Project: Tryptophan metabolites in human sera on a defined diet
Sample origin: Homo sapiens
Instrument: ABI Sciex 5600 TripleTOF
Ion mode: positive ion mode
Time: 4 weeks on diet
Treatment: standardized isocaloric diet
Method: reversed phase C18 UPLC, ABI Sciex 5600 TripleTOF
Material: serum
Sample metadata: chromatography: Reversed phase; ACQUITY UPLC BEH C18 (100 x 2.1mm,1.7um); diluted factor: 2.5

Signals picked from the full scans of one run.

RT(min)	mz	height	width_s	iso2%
9.43	216.150	9.4e1	18	-
9.43	96.053	8.1e1	21	-
9.43	79.005	7.2e1	23	-
9.47	98.969	1.1e3	25	-
9.47	115.974	1.1e3	9	-
9.47	89.947	9.7e2	34	-
9.47	293.175	9.3e2	14	-
9.47	145.944	7.3e2	80	-
9.47	271.239	7.2e2	14	-
9.47	253.171	7.0e2	21	-
9.47	391.333	6.4e2	14	-
9.47	195.934	6.2e2	11	-
9.47	97.973	6.1e2	11	-
9.47	186.977	6.0e2	46	-
9.47	118.097	5.7e2	21	-
9.47	143.973	5.6e2	30	-
9.47	213.173	5.5e2	11	-
9.47	113.973	5.5e2	48	-
9.47	149.038	5.1e2	9	-
9.47	352.290	4.7e2	16	-
9.47	136.075	4.6e2	34	-
9.47	130.063	4.5e2	9	-
9.47	114.982	4.4e2	46	-
9.47	279.192	4.1e2	16	-
9.47	336.171	3.9e2	14	-
9.47	123.066	3.8e2	11	-
9.47	341.136	3.8e2	14	-
9.47	369.237	3.8e2	16	-
9.47	235.196	3.8e2	14	-
9.47	156.982	3.7e2	11	-
9.47	236.966	3.7e2	11	-
9.47	208.967	3.5e2	41	-
9.47	109.111	3.5e2	11	-
9.47	209.141	3.3e2	14	-
9.47	157.982	2.9e2	11	-
9.47	251.156	2.9e2	21	-
9.47	140.083	2.8e2	23	-
9.47	217.886	2.8e2	16	-
9.47	84.966	2.8e2	53	-
9.47	158.170	2.7e2	11	-
9.47	261.164	2.7e2	16	-
9.47	114.102	2.6e2	28	-
9.47	307.192	2.6e2	9	-
9.47	236.196	2.5e2	18	-
9.47	145.969	2.5e2	11	-
9.47	90.953	2.4e2	14	-
9.47	153.142	2.4e2	14	-
9.47	262.890	2.1e2	9	-
9.47	123.110	2.1e2	16	-
9.47	122.975	2.0e2	37	-
9.47	176.991	2.0e2	21	-
9.47	243.913	1.9e2	16	-
9.47	102.098	1.9e2	9	-
9.47	171.016	1.8e2	14	-
9.47	125.977	1.8e2	7	-
9.47	167.935	1.7e2	46	-
9.47	101.069	1.7e2	18	-
9.47	110.970	1.6e2	30	-
9.47	143.096	1.6e2	21	-
9.47	154.984	1.5e2	18	-
9.47	275.922	1.5e2	34	-
9.47	163.958	1.5e2	23	-
9.47	144.116	1.4e2	48	-
9.47	270.313	1.4e2	34	-
9.47	327.119	1.3e2	28	-
9.47	212.906	1.3e2	57	-
9.47	111.973	1.3e2	14	-
9.47	367.346	1.3e2	46	-
9.47	163.090	1.3e2	34	-
9.47	104.079	1.3e2	14	-
9.47	111.126	1.2e2	28	-
9.47	182.982	1.1e2	28	-
9.47	126.068	1.1e2	18	-
9.47	91.512	1.1e2	51	-
9.47	110.018	1.0e2	28	-
9.47	274.120	1.0e2	39	-
9.47	205.182	9.5e1	16	-
9.47	127.088	8.6e1	16	-
9.47	207.122	8.5e1	14	-
9.51	53.016	4.7e2	16	-
9.51	270.239	2.3e2	21	-
9.55	75.950	7.2e1	46	-
9.62	341.237	4.7e2	14	-
9.62	199.191	2.5e2	12	-
9.62	268.131	1.5e2	18	-
9.62	162.014	1.1e2	44	-
9.62	113.116	8.8e1	14	-
9.62	189.146	6.8e1	9	-
9.66	155.123	5.8e2	14	-
9.66	167.089	1.6e2	37	-
9.70	305.173	7.0e2	23	-
9.70	355.153	5.9e2	12	-
9.70	111.090	5.4e2	12	-
9.70	207.161	4.0e2	14	-
9.70	139.089	3.5e2	14	-
9.70	129.104	1.9e2	9	-
9.74	263.158	1.9e2	32	-
9.78	328.289	7.9e2	11	-
9.78	283.223	6.7e2	18	-
9.78	343.195	4.4e2	18	-
